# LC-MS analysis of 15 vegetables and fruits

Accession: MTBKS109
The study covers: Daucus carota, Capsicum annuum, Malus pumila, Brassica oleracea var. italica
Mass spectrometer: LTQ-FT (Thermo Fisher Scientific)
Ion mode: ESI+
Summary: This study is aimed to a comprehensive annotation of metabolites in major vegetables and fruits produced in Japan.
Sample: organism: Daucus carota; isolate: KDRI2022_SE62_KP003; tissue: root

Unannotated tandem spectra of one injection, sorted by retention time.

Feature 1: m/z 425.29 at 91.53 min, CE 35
135.02   93; 144.79   233; 148.98   62; 161.96   65; 162.76   112; 175.19   59
189.27   59; 190.14   113; 223.65   56; 238.18   62; 244.26   94; 245.51   224
246.29   200; 261.15   175; 262.17   287; 263.15   401; 264.14   716; 280.00   94
282.33   60; 305.48   62; 306.15   69; 318.24   57; 326.35   117; 330.29   58
335.74   83; 342.40   155; 348.38   80; 354.34   241; 360.28   488; 362.41   145
363.50   67; 372.26   999; 378.51   152; 390.33   752; 407.62   276; 408.30   968

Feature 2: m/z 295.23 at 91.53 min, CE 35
277.12   999

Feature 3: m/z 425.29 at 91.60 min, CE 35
127.00   78; 163.15   58; 200.18   59; 216.17   65; 234.22   50; 242.52   43
243.57   83; 244.20   82; 245.34   196; 246.16   379; 260.30   49; 261.31   124
262.34   247; 263.23   308; 264.26   593; 270.09   54; 280.20   114; 290.27   60
318.24   106; 324.35   55; 330.27   45; 332.38   70; 336.33   50; 343.84   68
344.49   80; 346.42   43; 360.30   339; 362.45   116; 367.41   49; 368.21   50
372.34   804; 380.52   70; 389.19   54; 390.21   629; 408.22   999; 409.27   114

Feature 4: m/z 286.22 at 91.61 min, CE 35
105.84   49; 106.97   93; 107.92   49; 117.87   37; 120.00   40; 130.00   333
130.92   130; 131.99   175; 141.98   93; 144.04   127; 145.98   49; 156.07   39
157.02   34; 158.08   89; 159.96   55; 162.06   78; 170.06   68; 171.99   120
173.00   88; 174.06   39; 183.27   33; 184.12   81; 186.01   44; 198.16   33
200.00   44; 201.10   35; 202.04   138; 214.18   81; 228.22   44; 230.18   217
242.19   44; 244.13   53; 258.20   128; 268.16   999; 269.18   171; 286.21   147

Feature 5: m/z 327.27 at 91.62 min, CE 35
97.05   21; 128.95   23; 129.91   37; 141.18   20; 142.98   27; 144.07   24
199.93   25; 212.76   28; 214.10   57; 227.08   38; 228.06   48; 249.48   40
250.18   73; 268.16   38; 269.28   22; 282.20   96; 286.10   26; 292.28   50
309.57   76; 310.22   999; 311.08   30

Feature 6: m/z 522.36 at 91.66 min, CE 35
183.97   999; 504.40   668

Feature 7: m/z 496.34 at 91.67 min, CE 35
184.00   376; 478.35   999

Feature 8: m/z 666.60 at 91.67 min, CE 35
205.32   72; 220.69   90; 223.32   104; 259.22   77; 278.96   271; 346.18   135
353.36   125; 370.32   74; 375.45   92; 405.10   170; 438.12   140; 446.02   95
457.51   101; 465.23   81; 468.01   140; 470.52   89; 478.46   98; 483.39   88
496.38   238; 509.64   122; 534.49   112; 535.21   95; 542.68   101; 565.15   255
587.47   140; 589.06   136; 593.45   159; 603.15   171; 606.25   189; 613.19   110
617.16   72; 620.29   589; 621.30   80; 634.50   77; 648.28   999; 649.48   319

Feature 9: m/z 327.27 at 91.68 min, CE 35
213.10   33; 214.03   42; 228.06   35; 249.18   29; 250.25   56; 269.16   25
282.15   78; 286.35   28; 287.12   27; 292.33   34; 310.18   999; 311.20   22

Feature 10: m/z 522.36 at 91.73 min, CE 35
183.96   999; 504.39   610

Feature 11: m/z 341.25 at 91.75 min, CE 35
121.00   22; 134.97   46; 142.95   35; 149.04   26; 159.08   28; 169.14   33
173.07   56; 187.03   26; 247.23   56; 299.22   28; 305.17   54; 323.31   999

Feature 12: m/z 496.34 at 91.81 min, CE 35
183.97   385; 478.35   999

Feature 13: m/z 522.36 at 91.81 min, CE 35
183.97   999; 504.45   556

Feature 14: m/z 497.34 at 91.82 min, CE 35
183.99   318; 185.06   97; 335.29   30; 478.59   182; 479.39   999

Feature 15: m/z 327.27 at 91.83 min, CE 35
110.74   36; 129.00   24; 142.93   25; 213.26   24; 214.17   20; 227.31   25
228.23   51; 249.17   24; 250.26   55; 282.30   57; 292.20   46; 310.19   999

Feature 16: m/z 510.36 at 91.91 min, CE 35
168.27   258; 180.25   262; 180.86   156; 233.21   287; 251.14   268; 253.36   364
281.13   140; 291.15   317; 295.31   148; 306.11   118; 318.39   228; 335.11   246
337.26   559; 350.83   134; 351.64   280; 379.89   114; 388.89   531; 400.65   192
406.27   162; 408.97   368; 419.28   244; 436.39   126; 447.41   247; 449.67   133
453.16   133; 454.26   185; 460.15   596; 461.12   434; 465.20   259; 466.45   105
474.64   200; 476.21   301; 478.96   294; 492.26   999; 493.37   405; 495.39   218

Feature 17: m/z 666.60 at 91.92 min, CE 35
210.97   249; 225.07   259; 291.87   160; 296.92   166; 313.26   187; 314.39   188
335.15   347; 336.40   165; 380.36   188; 382.65   195; 420.51   567; 448.22   203
474.63   220; 478.20   177; 484.50   273; 502.52   204; 509.52   172; 517.27   309
520.11   599; 568.35   199; 574.60   187; 579.14   166; 584.46   210; 592.36   594
595.63   177; 599.28   350; 605.73   303; 606.36   160; 607.23   375; 609.60   552
612.11   325; 629.61   177; 630.88   194; 647.27   276; 648.45   999; 649.34   686

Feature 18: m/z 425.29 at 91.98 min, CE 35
127.01   80; 134.97   64; 144.86   72; 161.32   62; 163.11   86; 164.98   76
166.07   71; 168.24   64; 189.04   66; 243.14   84; 244.23   173; 245.30   255
246.21   270; 261.08   113; 262.17   340; 263.10   324; 264.27   604; 278.99   72
280.25   111; 326.37   69; 329.62   81; 336.34   197; 342.12   81; 344.36   117
348.22   91; 353.66   95; 354.56   152; 360.37   531; 361.89   112; 372.29   719
378.26   109; 381.28   65; 389.76   159; 390.41   831; 407.49   356; 408.27   999

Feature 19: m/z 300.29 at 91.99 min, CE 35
216.04   23; 240.16   49; 254.22   54; 258.81   59; 268.96   20; 272.33   28
282.25   999; 283.05   43; 284.01   37

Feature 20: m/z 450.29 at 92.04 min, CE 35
152.92   43; 164.98   76; 169.06   33; 192.93   48; 200.18   92; 249.49   26
252.00   49; 263.33   26; 267.45   36; 272.39   46; 275.30   106; 276.12   68
276.80   68; 278.09   45; 290.54   137; 304.58   36; 305.20   26; 338.32   26
341.63   117; 350.55   126; 360.03   43; 361.24   73; 362.19   106; 363.19   50
379.26   140; 380.11   237; 385.75   138; 391.12   86; 392.26   84; 396.44   120
407.32   75; 409.46   75; 414.48   171; 432.26   999; 433.44   89; 435.25   79

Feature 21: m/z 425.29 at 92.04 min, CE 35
126.87   89; 128.01   64; 144.89   67; 146.05   51; 165.11   74; 188.88   73
192.94   81; 244.21   199; 245.30   155; 246.19   316; 261.24   114; 262.22   201
263.28   515; 264.25   571; 278.23   60; 280.35   72; 302.40   79; 304.32   51
310.20   87; 318.31   63; 320.50   53; 328.11   67; 330.26   57; 336.13   100
344.30   79; 348.38   53; 354.33   222; 359.36   68; 360.35   259; 362.41   111
372.33   805; 378.43   116; 380.20   62; 390.37   828; 407.28   94; 408.32   999

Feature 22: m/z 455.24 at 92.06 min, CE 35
355.25   999; 437.34   50

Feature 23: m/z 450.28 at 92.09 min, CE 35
155.10   90; 161.05   58; 165.05   100; 198.91   53; 200.87   49; 205.15   55
275.11   87; 278.10   39; 280.20   109; 281.54   52; 292.32   71; 294.29   52
298.20   71; 305.16   72; 313.16   148; 317.20   52; 319.42   78; 336.18   244
338.13   49; 344.64   116; 360.47   383; 367.54   106; 368.68   162; 377.14   62
387.04   46; 390.33   459; 392.00   74; 394.44   256; 406.53   162; 413.81   75
415.21   58; 419.29   133; 420.33   201; 422.40   46; 432.33   999; 433.42   158

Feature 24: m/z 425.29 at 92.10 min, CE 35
126.82   134; 145.09   76; 161.06   84; 193.23   90; 230.31   70; 243.26   83
244.18   180; 245.22   303; 246.25   321; 259.21   69; 262.18   208; 263.27   277
264.29   834; 280.14   94; 290.13   65; 306.21   105; 308.21   81; 318.40   61
326.19   74; 336.23   167; 342.33   69; 348.35   202; 354.35   142; 359.32   72
360.26   519; 362.33   183; 366.28   109; 372.25   880; 378.33   86; 380.28   154
381.42   66; 389.67   105; 390.34   561; 391.88   93; 407.35   177; 408.32   999

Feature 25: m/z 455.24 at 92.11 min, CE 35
355.24   999; 437.30   32

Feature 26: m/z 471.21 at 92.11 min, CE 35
149.01   87; 153.06   72; 180.81   50; 192.89   57; 199.88   72; 211.09   95
217.98   245; 242.38   74; 252.81   69; 267.08   55; 271.01   44; 286.06   100
323.05   71; 324.55   144; 337.12   158; 339.45   65; 357.33   57; 361.47   61
370.49   125; 371.16   999; 377.55   183; 381.20   87; 389.20   44; 397.02   60
399.12   79; 410.90   47; 421.19   73; 425.33   99; 428.41   56; 430.10   308
439.27   150; 447.89   46; 453.00   489; 453.61   54; 454.54   125; 456.29   110

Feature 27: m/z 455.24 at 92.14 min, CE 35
355.27   999; 409.15   33; 437.23   44

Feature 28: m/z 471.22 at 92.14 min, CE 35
147.03   30; 149.96   37; 177.04   38; 181.00   46; 191.12   30; 217.80   292
235.02   62; 237.09   134; 239.24   45; 249.32   30; 283.14   46; 285.34   57
299.77   32; 310.83   54; 323.35   100; 329.03   107; 337.56   46; 351.66   50
353.47   68; 371.12   999; 372.92   45; 381.08   33; 382.78   72; 385.30   45
389.38   70; 394.22   47; 407.05   50; 410.45   34; 415.33   31; 425.30   57
429.18   125; 430.27   82; 434.23   34; 443.57   62; 451.29   35; 453.39   221

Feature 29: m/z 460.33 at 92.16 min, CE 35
151.00   76; 175.09   36; 177.05   175; 194.92   78; 197.09   48; 204.82   167
206.28   52; 220.87   62; 241.03   91; 241.68   70; 245.06   42; 263.97   47
298.16   42; 298.89   100; 319.31   110; 330.25   48; 332.24   82; 341.31   70
358.35   78; 370.04   61; 374.49   219; 376.09   88; 378.23   62; 384.64   65
386.15   256; 388.19   61; 398.47   142; 400.52   75; 407.28   88; 408.98   36
416.06   45; 425.14   999; 429.11   167; 429.83   112; 442.34   303; 443.16   266

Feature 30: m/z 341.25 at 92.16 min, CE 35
108.83   21; 111.05   30; 123.02   30; 163.03   32; 175.06   21; 249.18   29
301.19   50; 307.28   60; 324.10   27; 325.21   999; 325.97   21

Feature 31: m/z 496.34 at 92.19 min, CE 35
184.00   354; 478.36   999

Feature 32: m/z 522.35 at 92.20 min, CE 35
183.99   999; 504.45   621

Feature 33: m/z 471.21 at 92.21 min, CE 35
141.73   66; 163.14   70; 176.97   130; 181.08   75; 189.12   73; 193.08   83
213.00   67; 217.89   193; 229.89   61; 252.30   79; 253.20   60; 260.30   104
265.35   82; 269.22   62; 300.13   123; 308.85   65; 315.40   96; 323.22   254
328.58   130; 333.34   129; 339.42   187; 371.03   999; 385.45   83; 386.21   127
411.23   167; 412.33   64; 424.89   246; 427.71   125; 428.62   60; 430.02   288
437.12   98; 439.29   205; 447.49   174; 452.98   510; 453.60   371; 454.40   62

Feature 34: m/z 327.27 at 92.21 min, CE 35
111.01   28; 128.98   34; 144.04   25; 213.10   27; 214.11   47; 226.80   22
228.01   48; 249.37   48; 250.20   65; 282.24   56; 292.17   40; 300.37   25
310.17   999

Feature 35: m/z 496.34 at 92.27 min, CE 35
184.01   372; 478.36   999

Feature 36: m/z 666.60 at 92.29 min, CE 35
256.21   156; 264.91   160; 278.74   123; 295.12   160; 311.19   327; 313.05   267
315.99   174; 329.11   104; 365.24   141; 365.88   110; 381.81   162; 391.59   174
399.82   110; 404.21   114; 433.44   188; 445.24   226; 462.44   154; 471.16   188
478.28   170; 504.39   137; 515.63   157; 534.61   125; 547.45   147; 552.63   113
557.47   302; 580.57   146; 585.16   154; 592.27   211; 596.53   111; 605.30   191
610.44   302; 618.50   196; 623.62   127; 635.57   102; 648.49   999; 649.45   370

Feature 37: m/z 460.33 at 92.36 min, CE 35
135.15   41; 138.09   46; 192.00   48; 205.25   24; 231.59   31; 250.16   35
263.31   29; 268.67   27; 270.17   23; 270.97   38; 276.18   27; 298.16   26
306.17   31; 309.15   51; 310.11   24; 312.13   61; 331.07   40; 337.11   31
340.95   67; 359.39   20; 377.23   34; 378.79   51; 380.82   53; 381.58   82
392.19   28; 404.15   20; 410.36   27; 416.37   58; 425.14   999; 426.31   34
428.46   45; 429.11   30; 442.21   341; 443.10   305; 443.75   79; 460.57   66

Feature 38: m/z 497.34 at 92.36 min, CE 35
184.04   230; 185.07   99; 335.25   22; 437.11   25; 478.33   44; 479.39   999

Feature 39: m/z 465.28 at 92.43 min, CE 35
142.85   22; 180.31   24; 185.10   43; 229.17   22; 234.30   25; 251.26   47
265.16   72; 275.08   37; 282.41   42; 284.87   39; 289.01   52; 303.29   63
306.37   27; 315.91   28; 333.26   22; 335.19   24; 345.27   46; 351.07   53
365.31   44; 375.26   421; 377.44   31; 391.14   28; 404.01   29; 405.33   107
406.36   35; 407.29   174; 415.00   36; 419.24   46; 423.34   44; 429.49   61
430.49   52; 434.74   40; 444.91   22; 447.41   999; 451.21   43; 465.00   53

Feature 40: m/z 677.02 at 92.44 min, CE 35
213.06   206; 259.05   213; 276.90   398; 317.94   231; 349.16   241; 360.04   193
372.99   500; 389.60   608; 427.52   193; 448.19   276; 454.88   754; 456.32   832
461.42   257; 483.21   384; 490.34   707; 497.23   333; 518.28   269; 521.13   377
548.28   422; 561.27   247; 573.27   472; 579.50   607; 591.47   628; 601.49   237
619.20   239; 624.84   278; 630.35   289; 631.37   779; 635.56   186; 641.54   314
647.52   291; 648.56   227; 658.66   661; 659.59   999; 674.82   286; 676.81   280
